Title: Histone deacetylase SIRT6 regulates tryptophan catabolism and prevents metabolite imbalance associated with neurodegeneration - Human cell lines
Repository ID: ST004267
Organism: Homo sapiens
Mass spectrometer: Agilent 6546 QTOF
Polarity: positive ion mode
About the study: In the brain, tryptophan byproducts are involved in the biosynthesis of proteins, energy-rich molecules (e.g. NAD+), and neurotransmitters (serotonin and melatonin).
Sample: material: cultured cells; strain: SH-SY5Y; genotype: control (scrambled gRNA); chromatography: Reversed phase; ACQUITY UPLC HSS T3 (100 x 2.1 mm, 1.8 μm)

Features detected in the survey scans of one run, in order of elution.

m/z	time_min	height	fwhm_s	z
166.469	3.46	1.6e4	10	-
761.205	3.46	1.6e4	6	-
166.727	3.46	1.6e4	9	-
642.630	3.46	1.6e4	6	-
268.126	3.46	1.6e4	6	-
168.050	3.46	1.5e4	6	-
649.070	3.46	1.4e4	10	-
540.195	3.46	1.4e4	9	-
737.222	3.46	1.4e4	6	1
643.630	3.46	1.4e4	5	-
166.585	3.46	1.4e4	9	-
168.013	3.46	1.4e4	6	-
166.554	3.46	1.4e4	9	-
706.680	3.46	1.3e4	8	2
578.154	3.46	1.3e4	10	-
781.187	3.46	1.3e4	6	-
594.126	3.46	1.3e4	9	-
167.459	3.46	1.2e4	9	-
369.112	3.46	1.2e4	10	-
234.060	3.46	1.2e4	13	-
210.059	3.48	4.0e4	13	-
297.180	3.48	3.8e4	11	1
891.070	3.48	3.8e4	10	1
121.077	3.48	3.3e4	10	-
166.837	3.48	2.1e4	9	-
935.034	3.48	2.1e4	11	1
166.814	3.48	2.0e4	8	-
166.524	3.48	1.9e4	11	-
166.489	3.48	1.8e4	11	-
773.165	3.48	1.8e4	10	-
185.032	3.48	1.6e4	13	-
166.503	3.48	1.5e4	10	-
548.599	3.48	1.3e4	5	2
119.073	3.48	1.3e4	10	-
166.513	3.48	1.2e4	10	-
167.079	3.50	3.6e4	14	2
226.024	3.50	2.8e4	14	-
421.060	3.50	2.1e4	11	1
725.992	3.52	2.9e4	15	1
166.385	3.52	2.1e4	10	-
203.139	3.54	3.1e4	8	-
280.128	3.54	2.5e4	9	-
287.136	3.54	2.3e4	5	-
774.160	3.54	1.2e4	11	-
138.031	3.56	7.6e4	6	-
231.170	3.56	4.3e4	6	-
163.084	3.56	3.4e4	8	-
101.072	3.56	2.6e4	8	-
190.045	3.56	2.5e4	6	-
123.068	3.56	2.5e4	6	-
101.086	3.56	1.7e4	6	-
468.110	3.56	1.6e4	6	-
275.042	3.56	1.2e4	6	-
217.154	3.56	1.2e4	5	-
251.077	3.58	5.2e4	6	-
281.050	3.58	5.0e4	6	1
416.155	3.58	4.2e4	5	-
180.016	3.58	1.9e4	6	-
134.096	3.58	1.7e4	14	-
476.227	3.58	1.5e4	9	-
220.060	3.58	1.4e4	5	-
174.112	3.61	7.7e4	8	-
268.008	3.61	5.5e4	11	1
416.111	3.61	3.7e4	8	1
273.059	3.61	3.7e4	6	-
392.180	3.61	2.0e4	5	-
231.073	3.63	4.7e4	9	1
192.065	3.63	4.1e4	8	-
325.966	3.63	1.8e4	11	-
285.051	3.63	1.7e4	6	-
253.055	3.63	1.5e4	8	-
248.980	3.63	1.5e4	5	-
161.018	3.65	7.1e4	9	-
249.084	3.65	2.5e4	8	-
307.082	3.65	2.3e4	15	2
227.102	3.65	2.0e4	8	-
204.122	3.65	1.9e4	83	-
618.872	3.65	1.2e4	11	-
221.091	3.67	9.3e4	9	1
185.078	3.67	2.9e4	6	-
603.022	3.67	2.5e4	162	-
228.120	3.67	1.5e4	5	-
206.138	3.67	1.3e4	5	-
243.073	3.67	1.3e4	8	-
148.935	3.67	1.2e4	10	-
231.083	3.69	1.1e5	6	1
82.945	3.69	6.3e4	11	-
138.906	3.69	4.4e4	9	-
125.986	3.69	3.0e4	19	-
151.035	3.69	2.4e4	310	-
255.131	3.69	1.6e4	6	-
196.864	3.69	1.3e4	9	-
421.174	3.69	1.3e4	10	-
182.080	3.71	8.5e4	10	1
234.079	3.71	6.2e4	6	1
160.096	3.71	4.1e4	6	-
140.903	3.71	3.4e4	9	-
152.107	3.71	2.4e4	6	-
134.044	3.71	2.3e4	165	-
96.921	3.71	2.0e4	13	-
628.900	3.71	1.9e4	13	1
256.820	3.71	1.2e4	8	-
283.074	3.73	5.2e4	5	-
401.189	3.73	4.6e4	4	-
333.104	3.73	3.8e4	6	-
243.649	3.73	2.3e4	6	-
180.062	3.73	1.8e4	5	-
187.094	3.73	1.5e4	8	-
277.125	3.73	1.4e4	15	-
399.173	3.75	3.1e4	5	-
429.160	3.75	2.0e4	10	-
186.148	3.75	1.5e4	9	-
385.196	3.77	9.0e4	8	1
59.049	3.77	5.5e4	6	-
280.055	3.77	3.5e4	9	-
210.196	3.77	3.0e4	6	-
117.091	3.77	2.9e4	6	-
135.101	3.77	2.6e4	6	-
299.091	3.77	2.1e4	9	-
152.128	3.77	1.7e4	6	-
388.168	3.77	1.6e4	9	-
142.561	3.77	1.4e4	8	-
552.215	3.77	1.3e4	5	-
477.179	3.79	9.6e4	8	1
150.049	3.79	8.9e4	9	2
499.164	3.79	8.4e4	5	1
493.147	3.79	6.6e4	5	1
202.107	3.79	6.6e4	8	1
780.023	3.79	6.4e4	8	1
158.035	3.79	6.2e4	9	2
239.091	3.79	5.7e4	6	2
696.285	3.79	5.5e4	6	1
142.060	3.79	5.4e4	9	-
449.192	3.79	5.0e4	5	-
463.187	3.79	4.6e4	6	1
987.358	3.79	4.1e4	5	-
804.223	3.79	3.3e4	6	1
749.094	3.79	3.2e4	8	-
802.005	3.79	3.1e4	9	1
521.147	3.79	3.1e4	6	-
247.077	3.79	3.0e4	5	-
231.102	3.79	2.9e4	5	2
390.515	3.79	2.5e4	9	2
461.511	3.79	2.4e4	5	-
771.076	3.79	2.4e4	9	1
315.063	3.79	2.4e4	8	-
425.165	3.79	2.4e4	9	-
184.096	3.79	2.2e4	13	-
290.081	3.79	2.1e4	8	-
90.055	3.79	2.1e4	9	-
129.536	3.79	2.0e4	9	-
515.129	3.79	2.0e4	6	1
740.252	3.79	2.0e4	5	-
680.307	3.79	1.9e4	6	1
999.133	3.79	1.9e4	5	-
718.266	3.79	1.8e4	5	-
220.361	3.79	1.8e4	5	-
427.210	3.79	1.7e4	5	-
408.233	3.79	1.5e4	5	-
335.181	3.79	1.4e4	10	-
844.113	3.79	1.4e4	6	-
990.185	3.79	1.4e4	5	-
283.113	3.79	1.3e4	9	-
762.239	3.79	1.3e4	5	-
461.563	3.79	1.2e4	5	-
366.186	3.79	1.2e4	6	-
183.062	3.79	1.2e4	10	-
189.123	3.81	7.3e4	11	-
230.082	3.81	5.3e4	6	-
563.131	3.81	5.0e4	9	1
208.100	3.81	3.8e4	6	-
310.013	3.81	1.6e4	9	-
322.040	3.84	8.8e4	13	-
324.037	3.84	3.0e4	13	-
621.090	3.84	1.6e4	9	-
332.068	3.84	1.4e4	10	-
209.128	3.84	1.4e4	6	-
379.998	3.86	2.7e4	8	-
381.995	3.86	2.0e4	8	-
439.217	3.86	1.5e4	16	1
219.133	3.88	7.8e4	9	-
184.169	3.88	4.5e4	6	-
384.114	3.88	3.2e4	8	-
174.148	3.90	5.1e4	8	1
210.050	3.92	1.9e4	18	-
82.945	3.94	6.4e4	100	-
132.110	3.94	3.0e4	162	-
220.106	3.94	2.0e4	9	-
146.117	3.96	5.5e4	6	-
138.906	3.96	4.8e4	76	-
551.965	3.96	4.4e4	130	-
140.903	3.96	3.3e4	73	-
505.102	3.96	2.9e4	8	1
96.921	3.96	2.0e4	100	-
243.133	4.00	4.4e4	8	1
283.126	4.00	3.2e4	8	1
101.059	4.00	1.9e4	9	-
246.144	4.02	3.4e4	9	-
98.984	4.02	1.7e4	16	-
121.974	4.02	1.5e4	86	-
